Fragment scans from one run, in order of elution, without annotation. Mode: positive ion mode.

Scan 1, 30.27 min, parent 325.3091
HIGH (above 25% of base peak): 307.2936. MID (5-25%): 171.1209	185.2122	199.1031	213.2388	227.2104	255.2502	269.2358	289.3062. LOW (below 5%): 109.1169	111.1503	125.1112	143.1837	179.2113	205.2533	209.2596	265.2584	267.2387	280.2063	283.2679	293.3029	308.3535.

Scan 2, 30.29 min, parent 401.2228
HIGH (above 25% of base peak): 345.1704	383.3660. MID (5-25%): 346.1911	355.3496	365.3428	384.3376. LOW (below 5%): 163.2141	175.1374	177.2205	205.2100	215.0380	217.1964	219.1989	229.1746	233.2396	247.2474	253.2922	257.2977	271.1689	275.1835	289.1721	301.2520	341.3164	343.3842	382.4189.

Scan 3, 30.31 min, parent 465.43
HIGH (above 25% of base peak): 109.1008	123.1165	151.1477	447.4185. MID (5-25%): 95.0850	97.1007	111.0801	111.1164	121.1007	125.1322	137.1322	139.1114	140.1431	149.1322	163.1478	165.1633	177.1632	191.1789	193.1949	205.1948	429.4074. LOW (below 5%): 127.1113	135.1162	137.0952	167.1423	179.1793	221.1897	305.2843.

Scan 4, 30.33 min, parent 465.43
HIGH (above 25% of base peak): 447.4608. MID (5-25%): 151.1126	429.4328. LOW (below 5%): 405.3661	419.4203	448.3871.

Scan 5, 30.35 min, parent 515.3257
HIGH (above 25% of base peak): 403.2024	459.2650. MID (5-25%): 347.1398	515.3270.

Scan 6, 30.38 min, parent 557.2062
HIGH (above 25% of base peak): 539.5714	540.2205. MID (5-25%): 340.0183	500.8059	501.4702	538.4748	548.9125. LOW (below 5%): 475.4831	483.3304	497.2005	499.4806	521.5955	522.5483.

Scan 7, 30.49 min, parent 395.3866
HIGH (above 25% of base peak): 95.0850	97.1007	109.1008	111.1164	123.1165	137.1322	151.1477. MID (5-25%): 107.0851	121.1009	125.1321	127.1114	135.1167	139.1477	149.1321	163.1477	165.1633	177.1634	179.1790	191.1791	193.1948	233.2256	395.3819. LOW (below 5%): 167.1427	205.1951	207.2105	221.2255	235.2415	339.2477.

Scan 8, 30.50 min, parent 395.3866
HIGH (above 25% of base peak): 95.1049	109.1159	111.1410	123.1322	125.1267	137.1313	151.1610	165.1839	179.1889	193.1737	233.2428	235.2516	359.4013	377.4038. MID (5-25%): 139.1611	149.1935	153.1846	163.2048	207.2102	219.2410	221.2117	225.2364	251.1998	253.2939	275.3280	333.3582	339.2669	351.4356.

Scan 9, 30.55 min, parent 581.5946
HIGH (above 25% of base peak): 227.2014	298.3234. MID (5-25%): 228.2098	255.2814	284.3135	525.1781	563.4409	564.4953	572.9781. LOW (below 5%): 283.2621	451.2421	507.3015	521.4375	526.2216.

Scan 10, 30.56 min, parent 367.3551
HIGH (above 25% of base peak): 95.0850	97.1008	109.1008	111.1164	123.1165	137.1324	149.1321	151.1477	165.1633	322.3099	349.2148	349.3451. MID (5-25%): 99.0798	107.0851	121.1009	125.1322	127.1117	135.1165	141.1274	163.1480	177.1639	179.1796	191.1794	205.1953	225.2204	239.2370	307.2974	311.1621.

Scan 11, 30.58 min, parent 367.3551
HIGH (above 25% of base peak): 349.3491. MID (5-25%): 123.1214	151.1490	165.1659	311.2474	331.3368. LOW (below 5%): 109.1316	111.1298	125.1295	137.1152	139.1006	205.2015	207.2058	209.1942	225.1835	241.2194	255.2201	265.2056	293.3339	299.1711	307.2807	323.3931	325.2611	337.3871	339.4113	350.3182.

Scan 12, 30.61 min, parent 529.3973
HIGH (above 25% of base peak): 417.2178	473.2802. MID (5-25%): 211.0514	267.1139	361.1552.

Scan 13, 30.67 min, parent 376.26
HIGH (above 25% of base peak): 321.1535	358.2257	359.2829. MID (5-25%): 151.1778	246.2614	250.2457	265.2753	292.2405	293.2956	294.2755	302.2570	313.2025	331.2801	341.3052.

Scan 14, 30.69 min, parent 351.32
HIGH (above 25% of base peak): 333.3414. MID (5-25%): 95.1249	109.1147	111.1363	123.0675	125.1311	137.1199	151.1453	155.1036	165.2073	179.2144	189.1775	193.1806	207.2184	225.1824	267.3025	275.2437	281.3221	293.3301	295.3108	315.3471. LOW (below 5%): 113.1196	181.1276	191.2331	197.2089	211.2616	221.2740	239.2669.

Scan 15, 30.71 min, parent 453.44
HIGH (above 25% of base peak): 435.3833	436.4288. MID (5-25%): 205.2101	233.1123	295.1348	323.2575	327.1193	365.2730	379.3336	393.2858	397.2928	407.4123	417.3673	425.4119. LOW (below 5%): 169.1602	183.1598	187.1798	191.1750	229.1963	267.1667	309.1326	353.3647	355.3507	369.4065	375.3864	408.4788	421.2832	438.4286.

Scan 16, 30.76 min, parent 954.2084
HIGH (above 25% of base peak): 580.1520	598.1615. MID (5-25%): 339.9967	937.0586. LOW (below 5%): 552.2109	580.7682.

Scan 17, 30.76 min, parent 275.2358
HIGH (above 25% of base peak): 257.2258	275.2363. MID (5-25%): 109.1009	123.1165	125.0958	135.1166	137.0958	147.1166	149.1321	151.1478	201.1636. LOW (below 5%): 95.0850	107.0851	119.0852	121.1009	133.1009	151.1113	159.1165	161.1321	163.1477	165.1270	173.1319	175.1478	177.1635	179.1427	187.1476	215.1789	217.1946.

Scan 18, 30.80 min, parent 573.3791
HIGH (above 25% of base peak): 286.3310	287.2942	555.4370. MID (5-25%): 461.4031	515.5622	517.4822	554.5213	556.5354	564.7382. LOW (below 5%): 313.2784	471.4803	501.3333	513.4486	527.3607	528.5469	531.3348	537.3091	538.3747.

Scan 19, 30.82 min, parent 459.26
HIGH (above 25% of base peak): 347.1396	403.1983	403.2387. MID (5-25%): 291.0772	402.2262	459.2610. LOW (below 5%): 197.0356	346.1646	385.1902	441.2538.

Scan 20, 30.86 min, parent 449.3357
HIGH (above 25% of base peak): 431.4344. MID (5-25%): 123.1303	151.1555	389.3076	391.3371	393.2037	403.4782	413.4438. LOW (below 5%): 109.1386	137.1663	149.1116	191.2238	221.1820	291.2391	295.3416	307.2921	321.3048	327.3193	361.2650	375.3955	432.3947.

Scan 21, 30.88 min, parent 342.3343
HIGH (above 25% of base peak): 314.3409	324.3253	342.3330. LOW (below 5%): 95.0850	96.0884	97.1006	98.1040	109.1008	110.1037	111.1165	118.0858	123.1158	124.1196	268.2719	270.3154	282.2785	282.3140	285.2796	286.2815	296.3308	298.3082	300.3251	311.2933	312.3250.

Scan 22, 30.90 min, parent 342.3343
HIGH (above 25% of base peak): 314.3925	324.3434	342.3335. MID (5-25%): 325.2621. LOW (below 5%): 81.1154	96.1269	155.1332	229.2730	250.2194	267.2700	268.2740	285.3499	312.3884.

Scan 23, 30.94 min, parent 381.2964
HIGH (above 25% of base peak): 363.2988. MID (5-25%): 95.1102	109.1265	123.0848	125.1309	137.0977	165.1602	295.2870	325.3388	335.3337	345.3188	349.3885. LOW (below 5%): 139.1443	153.1007	177.1585	191.2199	195.1278	207.2420	219.2563	221.2798	223.1457	237.1512	238.2748	251.2005	261.3161	293.2713	307.3526	364.4503.

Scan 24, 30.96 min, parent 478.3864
HIGH (above 25% of base peak): 460.4550	461.4321. MID (5-25%): 283.3414	336.2339	415.3769	420.4860	422.4130	423.3478	433.4484	434.6588	442.4119	443.2490	459.6826	462.5317. LOW (below 5%): 137.1236	165.2100	293.2433	299.3597	300.2620	357.2256	391.3805	405.3723	418.4074	419.4976	421.3455	432.5076	446.3992	450.3793.

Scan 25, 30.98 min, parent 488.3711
HIGH (above 25% of base peak): 205.1581	233.1529	251.1634. MID (5-25%): 109.1007	121.1006	135.0800	135.1167	149.0955	149.1320	163.0750	163.1476	165.1633	177.0906	181.0856	187.1474	191.1424	195.1373	209.1528	215.1424	345.2044	453.3339. LOW (below 5%): 107.0851	123.0803	123.1166	139.0751	153.0903	153.1267	195.1011.

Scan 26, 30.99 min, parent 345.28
HIGH (above 25% of base peak): 345.2777. MID (5-25%): 201.1269	289.0980. LOW (below 5%): 121.0280	149.0594	173.0953	177.0907	209.1539	219.1375	243.1734.

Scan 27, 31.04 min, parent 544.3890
HIGH (above 25% of base peak): 457.3291	488.3622	526.4876. MID (5-25%): 154.1402	413.3600	432.4427	439.4685	442.5110	481.4549	486.6705	487.4981	499.5852	508.3711	509.4613	525.6099	527.4328. LOW (below 5%): 169.1307	187.2420	227.1622	299.2729	341.2294	381.3731	403.3995	404.4947	410.4026	447.4922	470.2859	485.4012.

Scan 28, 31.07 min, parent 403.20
HIGH (above 25% of base peak): 347.1803	385.3658. MID (5-25%): 329.2463	346.3589	384.4565. LOW (below 5%): 286.3241	291.1592	345.2987	348.0848	366.3578	367.3751.

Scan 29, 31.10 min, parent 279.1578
HIGH (above 25% of base peak): 205.0530. MID (5-25%): 149.0251	167.0427.

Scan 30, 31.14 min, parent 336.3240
HIGH (above 25% of base peak): 95.0850	97.1007	109.1008	123.1165	135.1165	301.2882	319.2986	336.3253. MID (5-25%): 100.0753	107.0852	111.1164	114.0909	119.0852	121.1008	128.1067	133.1008	137.1322	139.1115	142.1223	147.1167	149.1322	151.1477	156.1380	161.1321	163.1479	175.1477	191.1793	318.3140.

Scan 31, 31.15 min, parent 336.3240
HIGH (above 25% of base peak): 301.2590	319.3024	336.3256. MID (5-25%): 226.2816	240.1952	318.3122. LOW (below 5%): 97.0955	111.0943	142.1631	149.0729	156.1816	170.1613	198.1941	205.1413	210.2578	212.2404	224.1790	238.2632	252.2861	254.2526	266.3117	280.2874.

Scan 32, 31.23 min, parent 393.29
HIGH (above 25% of base peak): 149.0004	281.1898	335.3759	375.4202	376.2897. MID (5-25%): 109.1326	113.1454	114.1417	123.0939	150.0335	151.0580	165.1499	168.0555	233.1425	263.1519	279.2661	280.1907	337.2460	351.3553	357.3851. LOW (below 5%): 71.0877	125.1252	167.0510	169.1428	191.2255	262.1111	309.2690	333.3429.

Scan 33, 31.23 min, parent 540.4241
HIGH (above 25% of base peak): 340.3198	540.4241. MID (5-25%): 123.1165	283.2625. LOW (below 5%): 300.2886	366.3356.

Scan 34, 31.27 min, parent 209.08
HIGH (above 25% of base peak): 149.0083	167.0005	191.1046. MID (5-25%): 151.1614. LOW (below 5%): 123.1364	135.1611	153.1752	163.1599	190.1750.

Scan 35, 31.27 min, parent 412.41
HIGH (above 25% of base peak): 189.0153	301.1400	412.4137. MID (5-25%): 171.0046	356.2290	394.4021. LOW (below 5%): 109.1010	111.1164	113.0956	123.1158	125.8963	140.1426	146.0824	169.1687	298.3095	312.2873	356.3805	369.3924	385.3089.

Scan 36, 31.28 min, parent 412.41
HIGH (above 25% of base peak): 301.1320	356.3137	394.4441	395.3531. MID (5-25%): 171.0214	298.3022	300.3097	352.4117	355.3486	357.3090	367.4167	371.4248	376.3835	385.3073. LOW (below 5%): 123.1437	140.0358	199.1721	203.1935	245.2328	258.2917	281.2962	299.2296	312.3576	313.2053	338.3842	354.3416	368.4281	377.4528.

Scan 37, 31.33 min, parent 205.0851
HIGH (above 25% of base peak): 135.0812	149.0952. MID (5-25%): 121.0885	159.1383	177.1585	187.1373	188.1312. LOW (below 5%): 145.0995	147.0398	161.1870.

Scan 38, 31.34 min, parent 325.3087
HIGH (above 25% of base peak): 95.0851	97.1006	109.1007	111.1164	121.1008	123.1162	125.1319	135.0800	135.1169	137.1322	149.1327	151.1474	289.2888	307.2979. MID (5-25%): 99.0798	107.0847	111.0799	139.1112	153.1272	163.1477	165.1637	167.1433	177.1613	181.1582	195.1738	205.1945	267.2687	293.2971.

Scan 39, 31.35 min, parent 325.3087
HIGH (above 25% of base peak): 307.3347. MID (5-25%): 157.1307	185.1891	199.1444	213.1503	227.2711	241.2473	255.2781	269.2422	280.1748	289.2907. LOW (below 5%): 95.1204	135.1656	139.1557	143.1569	153.1388	167.1162	205.1950	251.2834	265.2285	267.2646	279.2500	283.2801	293.2813	308.3188.

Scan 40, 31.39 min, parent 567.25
HIGH (above 25% of base peak): 284.2779	549.6536	550.3669. MID (5-25%): 211.1610	311.3208	312.3390	321.9981	507.5186	511.4223	548.6592. LOW (below 5%): 451.1308	503.4920	509.5193	510.8016	521.4899	522.5074	531.4863	532.5077.

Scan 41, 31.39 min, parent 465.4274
HIGH (above 25% of base peak): 95.0849	97.1006	109.1007	111.0800	111.1163	121.1007	123.1164	137.0957	137.1321	151.1476	447.4185. MID (5-25%): 107.0850	125.1320	127.1113	135.1164	139.1112	149.1319	151.1107	163.1476	165.1633	167.1424	177.1633	179.1425	191.1793	193.1940	205.1946	221.1897	429.4075.

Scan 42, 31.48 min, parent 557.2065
HIGH (above 25% of base peak): 540.0034. MID (5-25%): 183.1420	340.0403	501.3963	538.5191. LOW (below 5%): 500.4968	548.8589.

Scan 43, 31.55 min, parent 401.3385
HIGH (above 25% of base peak): 365.3712	383.3140. MID (5-25%): 175.1148	257.2650	271.2452	275.2369	345.1907	355.3628	384.2989. LOW (below 5%): 163.2099	177.1392	189.2394	191.1895	203.2433	205.2274	207.1632	211.1949	215.2633	217.2339	229.1898	233.2246	239.2386	247.2608	253.1744	289.2702	341.2866	356.3544	366.3069.

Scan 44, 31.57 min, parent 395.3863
HIGH (above 25% of base peak): 95.0850	97.1006	109.1008	111.1164	123.1165	125.1321	137.1321	151.1477	165.1632	191.1791. MID (5-25%): 121.1006	127.1114	135.1166	139.1481	149.1319	163.1475	167.1427	177.1634	179.1791	193.1945	233.2258	235.2419	339.2449. LOW (below 5%): 107.0852	141.1268	153.1632	205.1947	207.2100.

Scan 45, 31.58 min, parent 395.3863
HIGH (above 25% of base peak): 95.1177	109.1239	111.1159	123.0977	125.1269	137.1198	151.1401	165.1792	179.1393	191.2086	193.1846	233.2455	235.2561	359.3963	377.3553. MID (5-25%): 83.1180	97.1226	127.0558	139.1393	149.1209	153.1820	207.1666	221.2433	275.2991	317.3580	335.3213	339.2135	351.3551.

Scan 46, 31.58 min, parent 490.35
HIGH (above 25% of base peak): 377.1868	378.1896	434.2520. MID (5-25%): 123.1164	233.1539	234.1559	235.1598	251.1635	252.1675	253.1695	309.2777	321.1241	322.1277. LOW (below 5%): 97.0643	149.0595	149.0948	177.0903	205.1588	206.1613	207.1636	231.0610	283.2631	332.1568	341.0043	403.1853	414.7234	433.2498	460.5324.

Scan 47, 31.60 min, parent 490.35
HIGH (above 25% of base peak): 434.2529	473.3793. MID (5-25%): 378.1530	433.1896	455.4178	472.7111. LOW (below 5%): 273.0681	329.1768	471.7548.

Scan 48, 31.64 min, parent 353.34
HIGH (above 25% of base peak): 353.3391. MID (5-25%): 95.0849	97.1006	109.1007	111.1163	123.1164	125.0957	125.1318	137.1319	149.1320	151.1477	191.1791	317.3197	335.3307. LOW (below 5%): 107.0848	121.1007	127.1112	135.1166	139.1115	163.1473	165.1630	167.1421	177.1635	193.1940	205.1949	277.2878	297.1467	336.3231.

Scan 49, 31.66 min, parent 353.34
HIGH (above 25% of base peak): 191.1753	335.3981	336.4055. MID (5-25%): 95.0994	97.1107	109.0939	111.1186	123.1423	137.1104	139.0539	149.1718	165.1580	177.2261	233.2224	297.2079. LOW (below 5%): 85.0806	121.0792	163.1015	205.2263	207.2442	209.1516	241.1686	251.3174	255.2110	277.3399	283.3423	307.3271	309.3849.

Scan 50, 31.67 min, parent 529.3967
HIGH (above 25% of base peak): 417.2176	473.2799. MID (5-25%): 211.0515	267.1136	361.1558.

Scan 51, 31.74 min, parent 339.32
HIGH (above 25% of base peak): 303.2943	321.3294	339.3246. MID (5-25%): 81.1049	95.1197	97.0558	109.0872	111.1325	123.0900	135.1464	151.1782	177.1574	211.2642	247.2830	283.2628. LOW (below 5%): 85.0812	121.1217	149.1330	165.2056	191.1686	205.2495	207.2544	225.2642	239.2453	281.3129	307.3342	309.2573	322.3449.

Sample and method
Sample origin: Homo sapiens
Instrument: LTQ Orbitrap Velos
Preparation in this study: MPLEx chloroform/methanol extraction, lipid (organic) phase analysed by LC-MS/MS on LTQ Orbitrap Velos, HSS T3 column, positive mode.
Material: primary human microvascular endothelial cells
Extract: MPLEx chloroform phase (lipids)
Method: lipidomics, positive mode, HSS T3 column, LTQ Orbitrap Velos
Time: 36 h
Treatment: mock infection
Dataset: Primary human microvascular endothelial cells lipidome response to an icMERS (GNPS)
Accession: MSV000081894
